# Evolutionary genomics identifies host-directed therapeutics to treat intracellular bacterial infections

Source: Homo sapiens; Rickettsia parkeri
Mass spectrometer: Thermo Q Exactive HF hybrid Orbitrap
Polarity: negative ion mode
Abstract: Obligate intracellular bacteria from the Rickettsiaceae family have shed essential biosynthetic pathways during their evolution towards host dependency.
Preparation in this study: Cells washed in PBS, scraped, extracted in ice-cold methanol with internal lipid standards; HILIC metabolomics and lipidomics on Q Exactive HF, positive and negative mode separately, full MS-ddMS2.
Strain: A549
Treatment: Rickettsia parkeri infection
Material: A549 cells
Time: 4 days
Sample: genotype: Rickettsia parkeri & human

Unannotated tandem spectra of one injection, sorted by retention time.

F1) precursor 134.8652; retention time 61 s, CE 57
**over 60%** 99.9258
**25 to 60%** 134.8652
**up to 5%** 80.0206

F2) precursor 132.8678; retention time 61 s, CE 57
**over 60%** 132.8678
**5 to 25%** 115.9206
**up to 5%** 99.9258	104.9238

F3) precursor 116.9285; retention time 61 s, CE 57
**over 60%** 116.9285
**25 to 60%** 99.9258

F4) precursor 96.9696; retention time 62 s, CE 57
**over 60%** 78.9591
**5 to 25%** 96.9695
**up to 5%** 51.8209	56.5127	66.3346	79.3576

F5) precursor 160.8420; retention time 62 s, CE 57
**over 60%** 160.8423
**5 to 25%** 83.3213	88.7144	96.4602	133.3917

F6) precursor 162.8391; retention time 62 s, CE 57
**over 60%** 54.9795	62.9971	67.0687	73.8838	84.0168	89.9381	92.8716	93.0233	97.0387	97.0467	103.0287	107.0396	124.0064	127.9667	136.0677	146.0534	149.8376

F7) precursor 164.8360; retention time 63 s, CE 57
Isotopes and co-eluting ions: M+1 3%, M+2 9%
**over 60%** 164.8361
**up to 5%** 54.0503	89.8847	96.9697	116.9958

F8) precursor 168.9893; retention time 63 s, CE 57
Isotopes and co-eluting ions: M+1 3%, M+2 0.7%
**over 60%** 168.9893
**5 to 25%** 124.8858	125.0972
**up to 5%** 68.0647

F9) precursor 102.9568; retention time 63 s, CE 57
**over 60%** 87.9252
**25 to 60%** 51.8931	74.9616	95.6251

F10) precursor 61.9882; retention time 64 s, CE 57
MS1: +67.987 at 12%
**over 60%** 61.9882

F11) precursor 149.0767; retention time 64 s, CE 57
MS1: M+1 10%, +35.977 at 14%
**over 60%** 149.0767
**up to 5%** 65.9987	121.0819	130.0602

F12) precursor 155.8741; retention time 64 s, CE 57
**over 60%** 57.9755	155.8741

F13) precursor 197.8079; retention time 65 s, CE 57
**over 60%** 162.8391	197.8080
**25 to 60%** 160.8421

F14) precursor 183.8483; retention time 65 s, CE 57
**over 60%** 57.9755
**25 to 60%** 183.8483

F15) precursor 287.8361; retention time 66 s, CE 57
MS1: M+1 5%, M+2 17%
**over 60%** 57.9755	229.8608
**5 to 25%** 165.9167
**up to 5%** 287.8359

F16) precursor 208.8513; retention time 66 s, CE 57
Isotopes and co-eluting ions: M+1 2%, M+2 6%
**over 60%** 57.9755
**25 to 60%** 208.8513
**5 to 25%** 59.9713

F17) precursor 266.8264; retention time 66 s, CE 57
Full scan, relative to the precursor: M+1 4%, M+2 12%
**over 60%** 57.9755	208.8513
**5 to 25%** 59.9713	98.9560	206.8545	266.8276
**up to 5%** 225.8938

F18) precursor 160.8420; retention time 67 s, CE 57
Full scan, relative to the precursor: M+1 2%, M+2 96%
**over 60%** 160.8421
**up to 5%** 160.7980	160.8109	160.8171	160.8771

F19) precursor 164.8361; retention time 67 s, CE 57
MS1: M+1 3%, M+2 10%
**over 60%** 164.8361
**up to 5%** 57.9755	116.9951

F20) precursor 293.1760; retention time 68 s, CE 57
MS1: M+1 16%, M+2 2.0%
**over 60%** 221.1546	236.1053
**25 to 60%** 220.1467
**5 to 25%** 71.0140	148.0527	192.1154	205.1229	293.1758
**up to 5%** 177.0929	218.0948

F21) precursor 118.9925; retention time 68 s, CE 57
**over 60%** 61.3570	65.0935	70.8934	79.4106	79.5239	87.2640

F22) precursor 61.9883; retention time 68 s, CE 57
**over 60%** 61.9882

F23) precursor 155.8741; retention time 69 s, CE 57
**over 60%** 57.9755	155.8741
**up to 5%** 116.5574

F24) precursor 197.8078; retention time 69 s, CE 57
**over 60%** 162.8391	197.8079
**25 to 60%** 160.8421
**up to 5%** 61.9882	141.9125

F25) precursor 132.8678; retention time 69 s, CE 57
**over 60%** 132.8678
**up to 5%** 50.9419	74.9891	115.9202

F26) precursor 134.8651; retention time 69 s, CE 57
**over 60%** 134.8653
**up to 5%** 63.1964	111.7947

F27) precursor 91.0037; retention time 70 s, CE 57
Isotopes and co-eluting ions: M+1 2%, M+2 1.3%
**over 60%** 50.5116

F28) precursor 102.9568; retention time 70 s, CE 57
**over 60%** 87.9252
**25 to 60%** 56.2545	66.1378	100.2334

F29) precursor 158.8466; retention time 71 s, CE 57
**over 60%** 158.8466
**5 to 25%** 59.0136	73.0294	87.0451
**up to 5%** 154.9643

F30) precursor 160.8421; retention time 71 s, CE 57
**over 60%** 160.8421
**up to 5%** 160.8104	160.8809
